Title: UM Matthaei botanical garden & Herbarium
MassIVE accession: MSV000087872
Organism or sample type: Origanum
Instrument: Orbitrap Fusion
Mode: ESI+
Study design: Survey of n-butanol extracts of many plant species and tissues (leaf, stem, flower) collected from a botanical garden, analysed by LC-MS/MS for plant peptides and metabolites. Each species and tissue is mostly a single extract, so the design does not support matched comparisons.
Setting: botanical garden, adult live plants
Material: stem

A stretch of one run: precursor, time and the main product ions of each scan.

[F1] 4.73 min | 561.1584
107.0494 247 | 115.0385 27 | 129.0306 57 | 133.0497 35 | 155.8638 21 | 164.9152 22 | 185.0406 26 | 219.0618 37 | 307.0967 21 | 317.0492 48 | 317.0844 793 | 335.3742 45 | 335.4113 44 | 339.1210 23 | 365.1191 23 | 399.1962 28 | 410.6674 22 | 423.1254 30 | 455.1161 241 | 517.1665 60 | 557.7053 24 | 561.1557 999

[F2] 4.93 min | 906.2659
123.0442 999 | 213.0546 56 | 231.0650 238 | 257.0440 105 | 275.0547 634 | 397.0917 64

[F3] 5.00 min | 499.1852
219.0170 26 | 269.1429 21 | 311.1524 33 | 395.1738 186 | 413.1842 999 | 437.1849 23 | 455.1947 726

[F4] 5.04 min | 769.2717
61.0541 40 | 82.0042 45 | 88.0583 37 | 236.1055 53 | 271.0604 290 | 281.9002 46 | 301.0703 999 | 372.3628 53 | 502.0274 50 | 702.1663 58 | 769.2637 221

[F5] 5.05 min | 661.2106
82.9144 53 | 189.7886 47 | 237.8946 47 | 335.3951 107 | 467.1505 59 | 571.1946 57 | 661.2096 999

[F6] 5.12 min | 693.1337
193.0025 59 | 219.0178 139 | 237.0284 181 | 279.0392 57 | 285.0752 153 | 286.0790 93 | 328.0417 61 | 350.3846 52 | 357.9396 66 | 359.0432 202 | 360.6911 60 | 363.0596 524 | 381.0696 186 | 485.0746 70 | 497.5980 56 | 513.3395 71 | 545.0951 95 | 647.1264 999 | 665.1375 907

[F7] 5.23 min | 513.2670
82.9165 12 | 135.8823 12 | 161.0594 39 | 179.0702 220 | 217.1229 19 | 229.1205 17 | 247.1328 30 | 265.1431 230 | 273.7531 14 | 333.1991 14 | 335.3834 18 | 351.2137 254 | 461.9025 13 | 513.2669 999

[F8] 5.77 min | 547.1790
142.0440 63 | 195.0648 179 | 203.0527 137 | 303.1349 75 | 547.1797 999

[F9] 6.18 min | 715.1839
69.9111 69 | 69.9926 57 | 70.9647 72 | 82.9281 107 | 353.2273 75 | 361.4207 71 | 431.1154 657 | 433.2960 81 | 498.3361 77 | 537.1673 75 | 642.5811 94 | 715.1815 999

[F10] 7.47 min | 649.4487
59.0499 29 | 131.1068 56 | 177.0882 980 | 193.1196 367 | 207.0988 553 | 223.1300 999 | 251.1254 24 | 253.1405 635 | 269.1716 90 | 283.1511 48 | 297.1676 24 | 299.1825 93 | 339.2131 23 | 369.2251 46

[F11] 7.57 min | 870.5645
459.2177 31 | 460.2256 24 | 491.2432 5 | 492.2517 31 | 503.2455 7 | 505.2232 7 | 516.2531 14 | 519.2386 121 | 520.2462 89 | 531.2387 122 | 532.2475 10 | 533.2540 50 | 548.2775 63 | 560.2401 18 | 576.2717 5 | 591.2598 110 | 592.2673 244 | 593.2759 27 | 594.2797 7 | 838.5374 32 | 870.5640 999

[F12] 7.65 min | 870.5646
459.2175 34 | 460.2253 26 | 492.2524 30 | 503.2433 8 | 505.2204 10 | 516.2523 13 | 519.2388 129 | 520.2465 92 | 531.2386 128 | 532.2471 9 | 533.2543 53 | 548.2781 67 | 560.2424 18 | 577.2421 6 | 591.2598 113 | 592.2675 242 | 593.2751 34 | 594.2809 9 | 838.5392 33 | 855.5432 6 | 870.5640 999

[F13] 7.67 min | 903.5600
503.2451 178 | 519.2379 41 | 521.2570 103 | 531.2422 37 | 537.2487 367 | 538.2564 373 | 546.2209 79 | 547.2303 104 | 564.2325 66 | 565.2429 445 | 566.2498 43 | 574.2181 28 | 581.2756 119 | 591.2557 105 | 606.2437 210 | 607.2526 397 | 623.2486 67 | 624.2529 230 | 625.2635 999 | 816.5580 29 | 885.5508 224 | 903.5633 456

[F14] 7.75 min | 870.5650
459.2173 33 | 460.2248 28 | 492.2520 28 | 503.2427 7 | 505.2233 10 | 516.2515 12 | 519.2385 131 | 520.2461 88 | 531.2385 119 | 532.2457 10 | 533.2542 52 | 548.2781 61 | 560.2402 17 | 591.2592 110 | 592.2670 252 | 593.2748 39 | 594.2798 9 | 838.5385 35 | 870.5635 999

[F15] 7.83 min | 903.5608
503.2435 205 | 504.2459 45 | 521.2570 106 | 531.2365 46 | 537.2496 473 | 538.2576 368 | 547.2310 88 | 564.2345 46 | 565.2424 449 | 566.2479 68 | 581.2771 138 | 591.2599 114 | 593.2464 48 | 605.2388 31 | 606.2436 172 | 607.2527 339 | 609.2726 41 | 623.2518 36 | 624.2531 215 | 625.2639 999 | 885.5506 214 | 903.5643 496

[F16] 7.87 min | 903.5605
503.2443 207 | 504.2480 48 | 521.2563 136 | 531.2401 48 | 537.2496 452 | 538.2568 497 | 547.2291 92 | 564.2268 36 | 565.2416 491 | 566.2496 66 | 579.2569 35 | 581.2766 181 | 591.2588 108 | 593.2458 70 | 606.2438 176 | 607.2534 419 | 623.2491 45 | 624.2535 214 | 625.2637 999 | 870.5679 39 | 885.5526 196 | 903.5643 464

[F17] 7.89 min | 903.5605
503.2445 176 | 520.2448 30 | 521.2533 124 | 531.2382 56 | 537.2495 385 | 538.2578 391 | 546.2267 43 | 547.2326 117 | 564.2334 34 | 565.2424 440 | 566.2466 41 | 581.2759 123 | 591.2598 97 | 593.2386 62 | 606.2446 123 | 607.2531 352 | 623.2521 36 | 624.2552 184 | 625.2636 999 | 870.5636 50 | 885.5478 190 | 903.5633 439

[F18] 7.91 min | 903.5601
503.2435 178 | 504.2479 36 | 519.2391 36 | 521.2532 108 | 531.2375 49 | 537.2493 377 | 538.2568 378 | 547.2291 81 | 565.2415 442 | 566.2511 58 | 581.2750 157 | 591.2588 101 | 592.2668 40 | 593.2388 55 | 606.2453 105 | 607.2535 314 | 623.2493 37 | 624.2536 177 | 625.2634 999 | 870.5607 68 | 885.5500 228 | 903.5632 458

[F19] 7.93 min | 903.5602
503.2438 165 | 520.2465 50 | 521.2571 105 | 531.2398 71 | 537.2493 390 | 538.2571 422 | 547.2320 100 | 564.2336 50 | 565.2431 477 | 566.2501 73 | 581.2761 123 | 591.2608 124 | 592.2590 39 | 593.2418 38 | 606.2457 148 | 607.2532 402 | 623.2478 43 | 624.2527 219 | 625.2640 999 | 870.5650 48 | 885.5506 206 | 903.5641 484

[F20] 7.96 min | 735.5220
59.0498 44 | 131.1067 59 | 177.0882 739 | 184.0730 43 | 193.1195 717 | 207.0988 209 | 209.1511 31 | 223.1299 999 | 239.1611 63 | 253.1403 218 | 267.1556 36 | 269.1718 137 | 309.2024 22 | 339.2127 33

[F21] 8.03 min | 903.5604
503.2448 187 | 519.2373 41 | 521.2540 93 | 531.2390 52 | 537.2493 377 | 538.2571 372 | 546.2220 40 | 547.2312 107 | 564.2335 49 | 565.2421 429 | 566.2501 52 | 581.2756 144 | 591.2610 100 | 593.2385 56 | 606.2442 132 | 607.2530 347 | 623.2490 49 | 624.2539 178 | 625.2636 999 | 870.5632 105 | 885.5500 212 | 903.5634 432

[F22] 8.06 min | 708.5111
439.2030 121 | 495.2657 999 | 551.3282 985 | 607.3906 941 | 663.4531 584

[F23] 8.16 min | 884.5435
473.1960 30 | 474.2052 38 | 500.2222 13 | 506.2297 26 | 517.2241 36 | 530.2319 31 | 533.2180 182 | 534.2255 101 | 545.2181 352 | 546.2225 39 | 547.2338 114 | 562.2574 79 | 573.2145 19 | 574.2204 46 | 579.2610 8 | 590.2523 10 | 605.2390 374 | 606.2458 291 | 607.2546 66 | 608.2540 10 | 852.5169 78 | 884.5434 999

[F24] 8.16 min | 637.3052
57.0701 56 | 147.1168 35 | 239.0471 25 | 337.0235 147 | 393.0857 205 | 469.1169 73 | 525.1799 459 | 581.2424 999 | 637.3049 276

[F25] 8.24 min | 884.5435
473.1957 30 | 474.2033 36 | 500.2211 11 | 506.2311 24 | 517.2223 32 | 530.2314 29 | 533.2178 170 | 534.2250 91 | 545.2181 344 | 546.2233 30 | 547.2338 122 | 548.2361 10 | 562.2563 74 | 573.2111 20 | 574.2202 51 | 590.2542 11 | 605.2391 370 | 606.2460 281 | 607.2539 67 | 608.2587 16 | 852.5175 81 | 884.5434 999

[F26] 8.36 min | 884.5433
473.1957 28 | 474.2034 31 | 475.2117 10 | 500.2196 13 | 506.2313 25 | 517.2236 33 | 530.2283 26 | 533.2177 180 | 534.2252 97 | 545.2181 345 | 546.2242 30 | 547.2334 110 | 548.2388 9 | 562.2570 71 | 573.2127 16 | 574.2195 50 | 590.2498 12 | 605.2390 378 | 606.2461 288 | 607.2543 61 | 852.5177 76 | 884.5432 999

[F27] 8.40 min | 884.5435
473.1952 23 | 474.2048 28 | 500.2196 10 | 506.2319 23 | 517.2227 27 | 529.2203 9 | 530.2303 23 | 533.2176 169 | 534.2249 81 | 545.2178 310 | 546.2233 27 | 547.2335 96 | 562.2567 71 | 573.2131 16 | 574.2202 39 | 590.2468 9 | 605.2388 338 | 606.2460 260 | 607.2542 48 | 608.2591 12 | 852.5168 77 | 884.5430 999

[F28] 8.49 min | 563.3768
57.0704 20 | 59.0498 25 | 131.1068 28 | 177.0882 953 | 193.1200 104 | 207.0987 999 | 223.1301 510 | 223.1517 32 | 251.1251 25 | 253.1404 747 | 283.1509 247 | 299.1830 27 | 301.1614 22 | 329.1930 210 | 369.2237 51 | 471.1564 28

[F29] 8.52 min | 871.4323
198.9687 88 | 262.9305 100 | 280.9407 103 | 298.9511 172 | 313.2734 741 | 333.1508 999 | 335.2575 418 | 336.9667 115 | 354.9777 219 | 372.9885 509 | 385.2024 96 | 407.1868 241 | 449.1976 39 | 533.2532 157 | 573.4874 72 | 592.2672 117 | 593.2014 56 | 593.2789 295 | 611.2168 506 | 615.1923 272 | 633.2004 272 | 871.4288 47

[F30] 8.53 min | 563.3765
57.0707 21 | 131.1065 48 | 177.0883 895 | 193.1198 138 | 199.0078 21 | 207.0988 999 | 223.1301 499 | 235.8188 22 | 251.1258 37 | 253.1405 730 | 283.1513 246 | 299.1828 74 | 329.1929 204 | 369.2246 48 | 389.8396 23

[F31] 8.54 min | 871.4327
198.9685 148 | 262.9312 104 | 280.9394 68 | 298.9507 199 | 313.2739 658 | 333.1507 999 | 335.2576 386 | 336.9666 102 | 354.9778 249 | 372.9884 605 | 385.2059 58 | 407.1880 212 | 533.2589 86 | 573.4852 54 | 592.2651 113 | 593.1973 76 | 593.2857 158 | 611.2184 492 | 615.1930 271 | 633.1095 49 | 633.2047 278 | 652.2375 55

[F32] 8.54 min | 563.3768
93.0548 27 | 177.0882 901 | 193.1186 130 | 207.0986 999 | 223.1086 37 | 223.1301 517 | 232.9570 29 | 251.1252 31 | 253.1407 601 | 283.1507 212 | 299.1814 29 | 329.1939 147 | 369.2232 50

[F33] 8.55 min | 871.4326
80.9335 63 | 81.8816 58 | 198.9692 141 | 262.9299 82 | 280.9406 109 | 298.9525 286 | 313.2732 694 | 333.1511 999 | 335.2581 557 | 336.9683 66 | 354.9774 243 | 372.9888 619 | 385.2018 125 | 407.1882 198 | 422.1653 61 | 515.1877 63 | 533.2548 133 | 592.2713 128 | 593.2766 177 | 611.2181 443 | 615.1887 280 | 633.2052 334

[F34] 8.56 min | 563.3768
69.0034 26 | 74.0742 26 | 131.1069 53 | 151.1499 31 | 153.1294 31 | 177.0881 999 | 193.1196 67 | 207.0988 877 | 223.1303 427 | 253.1162 38 | 253.1406 602 | 265.8915 28 | 283.1505 198 | 299.1816 41 | 329.1933 186 | 335.6541 33 | 369.2238 49 | 443.8604 30

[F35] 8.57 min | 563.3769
93.0921 32 | 131.1067 39 | 177.0883 988 | 193.1194 123 | 199.1487 35 | 207.0987 999 | 223.1302 519 | 228.2792 36 | 251.1252 48 | 253.1407 804 | 255.8215 41 | 283.1521 189 | 329.1931 173 | 369.2207 48 | 466.4777 40

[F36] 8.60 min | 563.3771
82.9275 38 | 177.0882 976 | 193.1194 194 | 207.0990 999 | 223.1302 578 | 253.1403 793 | 283.1522 207 | 329.1937 133 | 335.6561 57 | 369.2232 58 | 401.1341 55 | 423.2292 61 | 549.2931 78

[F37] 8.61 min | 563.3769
63.9872 45 | 84.1028 59 | 177.0885 941 | 193.1200 142 | 207.0988 999 | 223.1299 430 | 253.1405 594 | 283.1509 211 | 314.8633 60 | 329.1945 150 | 352.6597 57 | 369.2236 78 | 549.3134 78
